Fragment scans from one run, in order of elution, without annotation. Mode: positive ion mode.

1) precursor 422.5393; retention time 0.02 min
	131.0027  85
	149.0136  100
	150.0193  29
	167.0233  87
	393.9731  27

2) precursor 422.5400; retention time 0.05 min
	131.0014  76
	149.0132  100
	167.0246  23
	191.0189  17

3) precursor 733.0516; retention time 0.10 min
	115.0389  10
	131.0035  17
	149.0125  19
	167.0250  8
	377.0158  33
	386.0289  7
	602.0269  9
	622.0291  86
	623.0290  14
	641.0056  6
	644.0088  100
	645.0330  7

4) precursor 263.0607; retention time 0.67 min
	91.0049  8
	100.0107  15
	100.9910  5
	105.0032  22
	114.0080  100
	117.0024  8
	119.0024  6
	123.0140  9
	126.0078  30
	127.0162  6
	128.0232  20
	131.0010  7
	140.0057  56
	144.9807  5
	146.9993  7
	149.0108  13
	154.0211  32
	158.9965  8
	163.0072  5
	168.0185  10
	172.9760  10
	177.0094  10
	182.0343  21
	190.9865  20
	208.9976  20
	219.0175  7
	227.0078  6
	237.0288  10

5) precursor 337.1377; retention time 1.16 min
	120.0822  9
	158.0820  15
	159.0860  10
	163.0386  7
	180.0633  100
	181.0661  8
	188.0705  5
	198.0741  14

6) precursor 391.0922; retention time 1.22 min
	72.0817  11
	116.0717  7
	124.9918  7
	132.1052  8
	140.9868  25
	143.0013  16
	158.0813  44
	158.9968  22
	161.0127  16
	169.0152  10
	177.0061  18
	179.0224  10
	187.0290  43
	189.0420  6
	205.0067  12
	205.0390  100
	215.0251  12
	223.0130  12
	223.0517  16
	230.1374  21
	231.1701  42
	232.1723  9
	233.0354  21
	251.0434  49
	271.0176  10
	271.0522  16
	289.0225  8
	317.0526  8

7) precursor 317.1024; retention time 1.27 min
	84.0457  15
	86.0968  5
	105.0339  24
	119.0475  4
	123.0450  33
	137.0586  5
	144.1056  4
	147.0440  25
	149.0599  49
	150.0647  9
	153.0561  8
	158.0827  61
	161.0586  7
	162.0600  5
	165.0559  100
	166.0588  7
	179.0723  6
	186.1267  9
	199.0569  5
	207.0653  13

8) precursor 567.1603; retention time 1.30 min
	181.0378  9
	187.0318  13
	191.0233  10
	205.0383  25
	207.0558  10
	209.0325  13
	215.0212  17
	223.0460  12
	231.0551  18
	233.0343  68
	251.0434  99
	252.0508  12
	269.0570  21
	275.0430  33
	285.1035  13
	287.0838  15
	293.0558  38
	294.0611  10
	305.0898  16
	329.0928  36
	331.0686  15
	347.1024  47
	348.1017  9
	349.0836  57
	350.0897  11
	373.0779  22
	391.0928  100
	392.0972  14

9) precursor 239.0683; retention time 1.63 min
	73.0285  7
	97.0048  10
	101.0249  45
	103.0045  13
	106.0105  41
	110.9751  22
	112.0109  18
	115.0151  59
	121.0156  36
	128.9854  31
	129.0536  12
	133.0175  15
	138.9741  8
	139.0386  7
	142.0212  7
	147.0130  73
	156.0196  73
	156.9825  29
	159.0000  6
	161.0290  16
	165.0078  12
	170.0360  6
	174.9917  76
	185.0149  10
	193.0024  100
	203.0220  38
	211.0121  15
	221.0329  54

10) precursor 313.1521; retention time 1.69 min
	86.0973  12
	97.0307  6
	105.0347  23
	116.0718  5
	119.0495  8
	123.0452  10
	128.0241  5
	129.0547  6
	130.0987  23
	145.0497  5
	147.0440  47
	148.0484  11
	149.0604  61
	156.0652  22
	163.0402  12
	165.0582  7
	166.0513  7
	169.0475  100
	176.0526  8
	179.0730  14
	185.0589  21
	203.0216  11
	208.0981  70
	209.0997  7
	221.0352  17
	279.0997  5
	296.1233  11
	313.1492  15

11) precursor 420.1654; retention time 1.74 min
	123.0453  16
	147.0453  5
	149.0131  9
	153.0561  5
	165.0553  100
	166.0621  7
	185.0120  5
	203.0253  6
	207.0663  10
	221.0354  19
	239.0431  7
	277.0598  10
	317.1001  51
	318.1058  8

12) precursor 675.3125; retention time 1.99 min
	158.0968  33
	188.0714  9
	214.0866  26
	215.0901  5
	231.1133  100
	232.1166  13

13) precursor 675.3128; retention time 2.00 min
	158.0969  35
	188.0709  10
	214.0868  31
	231.1135  100
	232.1165  13
	349.0899  4

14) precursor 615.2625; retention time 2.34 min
	208.0632  5
	435.2017  5
	453.2090  100
	454.2138  24
	615.2620  46

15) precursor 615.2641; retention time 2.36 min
	177.0544  4
	453.2101  100
	454.2130  22
	455.2129  4
	615.2635  53

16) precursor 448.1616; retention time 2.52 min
	123.0444  5
	139.0398  20
	153.0541  5
	163.0412  15
	165.0560  100
	166.0575  11
	169.0529  5
	177.0531  6
	181.0486  9
	195.0658  5
	203.1016  4
	223.0633  11
	296.1143  5
	315.0891  6
	333.0992  42
	334.1022  9

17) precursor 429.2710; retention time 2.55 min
	70.0666  4
	86.0976  18
	165.0564  14
	199.1803  19
	203.1032  100
	204.1050  12
	217.1175  7
	250.1120  5
	317.1003  4
	373.1808  4

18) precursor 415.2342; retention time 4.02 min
	70.0645  6
	86.0965  12
	118.0883  5
	133.0995  10
	137.0644  7
	156.1411  6
	159.0912  14
	176.0930  7
	183.1486  11
	187.0718  6
	188.0714  31
	205.0991  21
	206.1128  8
	211.1486  6
	213.0897  7
	219.0146  5
	227.0899  6
	243.1011  6
	256.1500  6
	273.1131  21
	302.0956  5
	302.1505  100
	303.1534  14
	333.1136  5
	397.1636  8
	413.1847  7
	413.2148  11
	415.2316  13

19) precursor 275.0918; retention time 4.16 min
	91.0533  7
	107.0503  100
	108.0530  12
	147.0416  9
	151.0396  8
	169.0505  14
	177.0489  7
	212.1025  5
	221.0314  9
	229.0887  9
	230.1159  16

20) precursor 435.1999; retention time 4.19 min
	86.0969  6
	147.0418  10
	161.1377  6
	180.0716  6
	204.1259  7
	207.0684  5
	212.1303  8
	230.1405  6
	351.2238  7
	399.2572  7
	433.1865  35
	435.1999  100

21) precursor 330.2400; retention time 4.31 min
	86.0976  9
	105.0357  15
	131.0001  7
	143.1178  22
	149.0592  100
	150.0644  6
	160.1365  11
	172.0415  7
	204.0684  5
	216.1022  8

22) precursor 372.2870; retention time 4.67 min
	72.0822  14
	86.0977  100
	87.1005  5
	160.1336  72
	161.1361  5
	183.1136  12
	185.1660  76
	186.1670  4
	199.1838  8
	213.1618  14
	259.2043  11
	273.2164  6

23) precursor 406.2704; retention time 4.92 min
	86.0975  10
	120.0812  100
	160.1334  16
	219.1488  32
	220.1517  4

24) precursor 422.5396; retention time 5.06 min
	86.0970  21
	98.9769  18
	119.0009  19
	120.0805  17
	131.0007  70
	149.0125  100
	167.0240  43
	194.1208  23
	202.1077  16
	221.0344  17

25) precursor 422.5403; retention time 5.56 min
	131.0036  77
	149.0122  100
	167.0219  43
	318.9953  17

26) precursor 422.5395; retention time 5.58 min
	131.0013  100
	149.0117  91
	167.0254  74
	221.0354  27
	277.0613  38

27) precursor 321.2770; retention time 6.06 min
	127.0723  5
	209.1517  100
	210.1532  11
	321.2762  15

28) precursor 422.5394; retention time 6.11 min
	100.9927  15
	112.9922  19
	131.0035  64
	149.0123  100
	167.0217  50
	393.9707  15

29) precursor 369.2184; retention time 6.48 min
	129.0708  7
	133.0656  32
	149.0592  100
	150.0562  7
	221.0341  9
	240.9454  5
	277.0617  10
	279.0398  6

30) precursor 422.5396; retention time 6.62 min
	112.9911  17
	131.0028  100
	149.0128  80
	167.0231  67
	393.9797  27

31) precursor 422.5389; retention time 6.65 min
	98.9762  13
	131.0027  95
	149.0138  100
	167.0243  35

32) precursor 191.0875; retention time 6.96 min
	131.0022  6
	165.0699  28
	166.0710  5
	189.0706  100
	191.0869  72

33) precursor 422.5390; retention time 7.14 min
	131.0009  49
	137.0168  16
	149.0108  100
	167.0245  40
	318.9916  15
	331.9521  18
	373.9494  17
	393.9763  23
	413.9940  15

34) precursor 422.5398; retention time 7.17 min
	98.9779  24
	131.0016  83
	149.0130  100
	167.0282  19
	393.9713  20

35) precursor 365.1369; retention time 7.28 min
	149.0124  12
	365.1371  100

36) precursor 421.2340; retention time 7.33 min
	120.9676  5
	131.0015  17
	146.9819  37
	149.0114  13
	167.0211  7
	203.0438  8
	221.0551  21
	285.1141  4
	321.1440  47
	322.1508  6
	419.1829  100
	421.2342  94

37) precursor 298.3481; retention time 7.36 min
	156.1752  5
	158.1924  11
	186.2245  17
	298.3479  100

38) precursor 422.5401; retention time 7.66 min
	131.0023  100
	149.0125  97
	167.0231  55
	331.9437  27
	420.2749  68

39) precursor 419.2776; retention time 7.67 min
	131.0025  9
	149.0112  17
	167.0276  7
	419.2781  100

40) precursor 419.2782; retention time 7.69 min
	131.0019  12
	149.0126  14
	167.0251  5
	293.1396  5
	419.2782  100

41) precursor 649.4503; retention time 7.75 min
	177.1085  3
	337.1057  29
	338.1129  3
	649.4509  100

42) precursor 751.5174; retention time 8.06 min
	751.3904  3
	751.5179  100

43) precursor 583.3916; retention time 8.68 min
	117.0910  4
	447.2936  4
	558.0231  5
	583.3931  100

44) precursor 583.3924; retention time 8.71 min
	447.2949  5
	505.3361  4
	558.0130  5
	583.3951  100

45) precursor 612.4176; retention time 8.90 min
	505.3430  5
	612.4149  100

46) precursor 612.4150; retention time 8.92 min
	389.2542  4
	612.4136  100

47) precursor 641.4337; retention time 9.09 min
	389.2517  5
	641.4341  100

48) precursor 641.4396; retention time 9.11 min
	641.4366  100

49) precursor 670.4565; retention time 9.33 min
	311.2944  4
	622.0262  4
	667.4180  4
	670.4547  100

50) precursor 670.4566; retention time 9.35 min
	447.2836  5
	505.3386  5
	622.0240  7
	667.4091  4
	670.4568  100

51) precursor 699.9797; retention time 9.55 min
	117.0914  8
	203.0520  11
	331.2265  7
	563.3886  8
	698.4559  7
	699.9763  100

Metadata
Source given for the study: food metagenome
Mass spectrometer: maXis
Preparation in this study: Standard global foodomics ethanol extraction; C18 reversed-phase UHPLC; Bruker maXis Impact QTOF, positive polarity LC-MS/MS.
Method: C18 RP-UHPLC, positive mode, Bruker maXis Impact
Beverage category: white wine
Material: Lorimar 2015 Vineyard Blend (42% Grenache Blanc, 33% Viognier,25% Roussanne)-13.7% ABV
Extract: ethanol extraction
Dataset: GFOP beverage
Accession: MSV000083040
